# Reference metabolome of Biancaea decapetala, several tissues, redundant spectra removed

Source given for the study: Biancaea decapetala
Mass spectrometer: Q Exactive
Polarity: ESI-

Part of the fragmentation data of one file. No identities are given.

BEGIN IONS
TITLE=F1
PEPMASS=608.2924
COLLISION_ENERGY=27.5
61.9883 100
END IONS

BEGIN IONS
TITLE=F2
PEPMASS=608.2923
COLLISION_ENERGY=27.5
61.9883 100
END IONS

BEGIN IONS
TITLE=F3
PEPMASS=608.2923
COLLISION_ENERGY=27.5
61.9883 100
END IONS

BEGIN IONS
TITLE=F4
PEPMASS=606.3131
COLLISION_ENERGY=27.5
61.9883 100
END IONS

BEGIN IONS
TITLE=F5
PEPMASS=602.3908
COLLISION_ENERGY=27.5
61.9883 100
END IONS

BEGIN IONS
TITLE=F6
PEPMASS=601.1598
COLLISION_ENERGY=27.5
96.9601 100
601.1594 54
79.9574 8
END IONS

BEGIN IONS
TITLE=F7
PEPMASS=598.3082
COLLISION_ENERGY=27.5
61.9883 100
END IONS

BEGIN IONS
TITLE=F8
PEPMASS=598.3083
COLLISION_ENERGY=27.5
61.9883 100
END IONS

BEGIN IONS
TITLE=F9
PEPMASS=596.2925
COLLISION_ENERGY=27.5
61.9883 100
119.0502 3
163.0400 2
END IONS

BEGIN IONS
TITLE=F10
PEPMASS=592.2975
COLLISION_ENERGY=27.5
61.9883 100
END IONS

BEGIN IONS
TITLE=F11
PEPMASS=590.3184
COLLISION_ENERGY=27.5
61.9883 100
78.9591 11
152.9957 6
211.1339 5
END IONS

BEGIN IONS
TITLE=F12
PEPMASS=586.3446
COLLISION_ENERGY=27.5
61.9883 100
END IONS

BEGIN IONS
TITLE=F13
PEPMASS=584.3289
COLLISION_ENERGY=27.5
61.9883 100
END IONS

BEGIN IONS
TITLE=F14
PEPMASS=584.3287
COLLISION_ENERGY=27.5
61.9883 100
END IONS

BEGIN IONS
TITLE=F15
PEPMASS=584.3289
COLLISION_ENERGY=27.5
61.9883 100
524.3506 4
END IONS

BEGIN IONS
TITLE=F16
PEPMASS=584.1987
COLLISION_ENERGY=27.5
61.9883 100
END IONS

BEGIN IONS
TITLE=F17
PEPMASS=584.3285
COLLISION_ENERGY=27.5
61.9883 100
END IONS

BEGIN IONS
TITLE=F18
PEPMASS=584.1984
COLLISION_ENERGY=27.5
61.9883 100
END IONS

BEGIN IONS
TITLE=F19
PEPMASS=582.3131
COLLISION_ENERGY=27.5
61.9883 100
END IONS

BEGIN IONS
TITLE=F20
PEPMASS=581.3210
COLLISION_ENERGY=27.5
61.9883 100
END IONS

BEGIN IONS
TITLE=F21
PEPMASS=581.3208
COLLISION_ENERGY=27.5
61.9883 100
END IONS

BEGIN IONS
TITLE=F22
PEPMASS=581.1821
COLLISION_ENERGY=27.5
78.9590 100
581.1821 86
196.8949 48
179.8922 41
115.9208 36
116.9286 32
180.9003 29
236.9262 29
152.9958 27
61.9883 17
178.8842 14
235.9187 12
99.9260 12
59.0138 12
171.0065 11
310.9632 6
473.1398 6
172.9553 6
545.1623 6
563.1702 6
205.9080 5
490.1427 5
END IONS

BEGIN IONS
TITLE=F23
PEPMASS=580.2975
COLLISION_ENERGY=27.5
61.9883 100
383.2435 2
END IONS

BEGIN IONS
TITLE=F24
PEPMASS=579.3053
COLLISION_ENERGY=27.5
61.9883 100
END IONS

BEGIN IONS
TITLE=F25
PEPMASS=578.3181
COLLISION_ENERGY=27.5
61.9883 100
END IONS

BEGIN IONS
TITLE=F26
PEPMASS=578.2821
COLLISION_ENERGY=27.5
61.9883 100
END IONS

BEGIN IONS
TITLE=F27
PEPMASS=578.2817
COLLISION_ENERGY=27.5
61.9883 100
END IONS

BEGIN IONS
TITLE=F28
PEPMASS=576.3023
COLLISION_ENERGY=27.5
61.9883 100
END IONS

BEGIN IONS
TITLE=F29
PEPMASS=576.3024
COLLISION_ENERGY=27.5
61.9883 100
END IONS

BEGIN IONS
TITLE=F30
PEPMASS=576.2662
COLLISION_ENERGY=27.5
61.9883 100
END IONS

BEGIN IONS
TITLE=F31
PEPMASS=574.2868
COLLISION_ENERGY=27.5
61.9883 100
END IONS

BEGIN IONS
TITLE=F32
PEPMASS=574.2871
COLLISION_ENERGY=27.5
61.9883 100
END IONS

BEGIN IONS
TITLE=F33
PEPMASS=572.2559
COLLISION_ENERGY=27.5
61.9883 100
END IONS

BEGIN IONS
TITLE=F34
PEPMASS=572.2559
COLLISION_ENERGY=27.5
61.9883 100
END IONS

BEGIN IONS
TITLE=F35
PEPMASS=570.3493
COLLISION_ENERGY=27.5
61.9883 100
END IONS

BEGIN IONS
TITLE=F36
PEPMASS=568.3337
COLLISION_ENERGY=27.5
61.9883 100
END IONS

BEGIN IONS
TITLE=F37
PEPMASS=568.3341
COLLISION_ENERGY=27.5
61.9883 100
508.3555 2
59.0138 2
END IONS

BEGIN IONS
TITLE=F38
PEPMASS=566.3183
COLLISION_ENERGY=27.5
61.9883 100
507.3538 2
END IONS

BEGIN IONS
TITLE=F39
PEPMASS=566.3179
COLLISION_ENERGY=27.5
61.9883 100
59.0138 2
END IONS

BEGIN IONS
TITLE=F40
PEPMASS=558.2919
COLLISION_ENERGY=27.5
61.9883 100
END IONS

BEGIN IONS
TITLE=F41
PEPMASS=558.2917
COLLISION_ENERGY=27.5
61.9883 100
211.1339 2
END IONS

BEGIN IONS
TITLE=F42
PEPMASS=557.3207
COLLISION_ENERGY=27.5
61.9883 100
END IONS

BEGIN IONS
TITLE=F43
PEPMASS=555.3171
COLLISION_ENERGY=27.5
59.0138 100
211.1339 45
209.1181 32
227.1290 4
61.9882 3
183.1387 2
71.0865 2
END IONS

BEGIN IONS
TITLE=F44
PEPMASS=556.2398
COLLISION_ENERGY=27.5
61.9883 100
59.0138 2
END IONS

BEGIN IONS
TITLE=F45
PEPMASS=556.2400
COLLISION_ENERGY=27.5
61.9883 100
END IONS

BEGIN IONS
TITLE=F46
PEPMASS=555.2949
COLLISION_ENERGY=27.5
357.2645 100
555.2935 14
61.9883 12
153.0193 7
358.2682 6
327.2541 5
59.0138 4
135.0090 2
END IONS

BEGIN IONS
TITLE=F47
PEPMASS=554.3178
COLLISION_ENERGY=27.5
61.9883 100
80.9651 9
94.9809 2
225.0075 2
END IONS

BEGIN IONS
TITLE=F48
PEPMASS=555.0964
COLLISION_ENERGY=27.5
87.0088 100
212.9807 93
272.9925 7
142.9661 7
230.9825 5
194.9699 4
555.0921 3
118.9661 2
467.0713 2
160.9769 2
244.9975 2
142.9756 2
END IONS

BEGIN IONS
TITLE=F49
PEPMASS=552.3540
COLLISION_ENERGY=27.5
61.9883 100
END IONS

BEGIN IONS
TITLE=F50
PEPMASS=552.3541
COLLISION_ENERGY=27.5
61.9883 100
END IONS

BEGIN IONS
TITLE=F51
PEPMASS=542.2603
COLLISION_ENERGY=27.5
61.9883 100
272.0885 6
143.0462 4
128.0354 3
59.0138 3
254.0784 3
END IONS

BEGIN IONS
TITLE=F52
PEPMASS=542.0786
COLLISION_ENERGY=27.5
479.0830 100
316.0222 84
271.0247 30
287.0200 18
317.0292 13
480.0881 7
178.9989 7
61.9883 6
270.0165 6
214.0266 6
151.0035 6
242.0215 4
259.0242 4
285.0387 3
125.0247 3
164.0119 2
85.0294 2
173.0451 2
59.0137 2
END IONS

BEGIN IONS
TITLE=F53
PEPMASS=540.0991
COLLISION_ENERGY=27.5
477.1035 100
300.0273 99
315.0509 95
61.9883 10
299.0191 9
478.1062 8
272.0331 7
301.0314 5
88.9879 5
314.0435 4
316.0546 4
271.0240 3
227.0353 3
59.0138 2
151.0034 2
END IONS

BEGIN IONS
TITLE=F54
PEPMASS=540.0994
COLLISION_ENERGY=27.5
477.1034 100
300.0273 96
315.0508 89
299.0202 10
272.0322 9
61.9882 7
478.1067 7
301.0332 7
314.0420 4
316.0537 4
88.9883 3
271.0253 3
59.0137 3
161.0246 2
227.0345 2
END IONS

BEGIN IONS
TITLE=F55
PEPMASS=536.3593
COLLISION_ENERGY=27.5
61.9883 100
END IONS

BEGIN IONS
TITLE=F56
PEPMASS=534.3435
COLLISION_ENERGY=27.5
61.9883 100
69.1520 5
69.1562 2
END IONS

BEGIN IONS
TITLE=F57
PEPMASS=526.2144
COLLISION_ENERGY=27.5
61.9883 100
END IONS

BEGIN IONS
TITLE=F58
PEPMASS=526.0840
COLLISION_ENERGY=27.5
463.0879 100
61.9883 60
300.0274 53
301.0350 48
464.0912 6
272.0332 3
151.0036 3
149.0243 2
302.0395 2
END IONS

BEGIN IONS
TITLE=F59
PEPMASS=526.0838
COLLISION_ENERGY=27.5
463.0882 100
300.0276 88
271.0247 43
301.0350 32
255.0297 20
61.9883 8
243.0300 7
464.0914 7
151.0035 7
178.9986 5
272.0294 3
254.0219 2
163.0034 2
226.0278 2
END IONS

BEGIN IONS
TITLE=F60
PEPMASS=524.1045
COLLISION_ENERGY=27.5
61.9883 100
461.1115 6
255.0299 2
285.0401 2
END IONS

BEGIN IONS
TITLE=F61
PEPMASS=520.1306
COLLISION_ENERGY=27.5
61.9883 100
457.1350 68
119.0503 49
163.0401 38
359.1489 15
388.1694 14
59.0138 13
116.9286 9
344.1245 6
387.1655 5
71.0137 4
85.0296 4
458.1372 4
89.0245 3
163.1129 3
96.9601 3
328.0921 3
109.0296 3
164.1161 3
113.0247 3
101.0243 2
313.1096 2
END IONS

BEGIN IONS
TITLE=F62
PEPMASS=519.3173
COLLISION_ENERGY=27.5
519.3232 100
59.0138 71
71.0138 43
57.0345 39
373.2593 38
101.0244 32
357.2646 30
89.0245 30
85.0296 15
119.0350 14
113.0246 13
73.0295 9
83.0139 8
61.9883 8
127.0039 7
161.0456 5
179.0562 4
99.0087 4
72.9930 4
95.0141 3
87.0087 3
149.0452 3
END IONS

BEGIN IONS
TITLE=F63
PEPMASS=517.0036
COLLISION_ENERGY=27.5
217.0028 100
374.9919 65
59.0138 63
174.9924 28
359.0143 15
201.0254 8
132.9818 2
375.9939 2
END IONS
